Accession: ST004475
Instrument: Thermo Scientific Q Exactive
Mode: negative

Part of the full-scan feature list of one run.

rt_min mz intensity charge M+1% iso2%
6.44 159.869 8.7e4 - - -
6.44 249.047 7.3e4 - - -
6.44 130.051 6.6e4 - - -
6.44 203.093 6.0e4 - - -
6.44 149.046 3.9e4 - - -
6.44 271.888 3.4e4 - - -
6.45 203.023 1.7e5 - - -
6.45 157.871 1.6e5 - - -
6.45 138.860 1.4e5 - - -
6.45 123.858 8.5e4 - - -
6.45 168.013 7.2e4 - - -
6.45 233.103 6.2e4 - - -
6.45 125.855 5.9e4 - - -
6.45 105.039 4.6e4 - - -
6.45 203.930 4.4e4 - - -
6.45 102.020 4.1e4 - - -
6.45 269.889 3.7e4 - - -
6.45 118.993 3.4e4 - - -
6.45 141.967 3.4e4 - - -
6.45 141.894 3.3e4 - - -
6.45 262.955 2.9e4 - - -
6.46 157.872 2.7e5 - - -
6.46 174.992 2.3e5 - - -
6.46 247.843 9.1e4 - - -
6.46 202.029 7.9e4 - - -
6.46 181.917 5.0e4 - - -
6.46 204.968 4.6e4 - - -
6.46 144.029 3.1e4 - - -
6.47 99.009 1.8e5 - - -
6.47 186.038 1.7e5 - - -
6.47 221.800 1.1e5 - - -
6.47 100.926 3.6e4 - - -
6.47 268.041 2.9e4 - - -
6.48 223.798 1.1e5 - - -
6.48 117.060 9.5e4 - - -
6.48 123.858 7.5e4 - - -
6.48 225.796 4.8e4 - - -
6.48 183.005 4.2e4 - - -
6.49 94.972 7.0e4 - - -
6.49 78.919 3.2e4 - - -
6.50 124.007 5.8e4 - - -
6.50 179.035 2.9e4 - - -
6.50 246.005 2.9e4 - - -
6.51 310.935 3.8e4 - - -
6.51 183.898 3.7e4 - - -
6.52 286.974 8.7e4 - - -
6.52 201.113 6.5e4 - - -
6.52 137.905 5.2e4 - - -
6.52 152.986 5.0e4 - - -
6.53 181.014 6.0e4 - - -
6.53 83.049 5.6e4 - - -
6.53 83.001 4.2e4 - - -
6.54 212.093 4.4e4 - - -
6.55 145.070 5.1e4 - - -
6.55 202.072 2.9e4 - - -
6.56 227.937 7.7e4 - - -
6.57 134.866 2.1e5 - - -
6.57 166.996 4.0e4 - - -
6.57 105.019 3.7e4 - - -
6.58 189.013 1.0e5 - - -
6.59 184.025 3.5e4 - - -
6.60 140.036 5.4e4 - - -
6.60 96.046 3.2e4 - - -
6.60 134.895 3.2e4 - - -
6.61 182.010 3.3e4 - - -
6.62 141.069 1.1e5 - - -
6.64 182.922 9.3e4 - - -
6.65 187.098 2.0e5 - - -
6.67 83.001 5.1e4 - - -
6.67 125.946 3.2e4 - - -
6.69 141.069 9.3e4 - - -
6.70 145.971 4.4e4 - - -
6.70 144.975 4.0e4 - - -
6.72 123.947 6.1e4 - - -
6.72 83.049 5.6e4 - - -
6.73 71.014 2.2e5 - - -
6.73 318.121 3.1e4 - - -
6.74 348.087 4.2e4 - - -
6.74 253.009 3.4e4 - - -
6.75 86.025 5.5e4 - - -
6.76 398.120 8.8e4 - - -
6.76 219.087 5.9e4 - - -
6.77 179.038 2.2e5 - - -
6.78 256.092 9.7e4 - - -
6.78 173.082 8.8e4 - - -
6.78 171.006 3.3e4 - - -
6.80 237.084 3.3e4 - - -
6.81 189.077 5.0e4 - - -
6.82 201.077 8.0e4 - - -
6.85 160.935 1.4e5 - - -
6.85 159.939 4.9e4 - - -
6.85 187.109 4.0e4 - - -
6.85 186.088 3.4e4 - - -
6.85 278.073 3.0e4 - - -
6.86 87.045 9.1e4 - - -
6.86 148.991 3.3e4 - - -
6.87 168.013 3.2e4 - - -
6.88 133.063 8.4e4 - - -
6.89 217.072 3.9e4 - - -
6.89 241.156 2.8e4 - - -
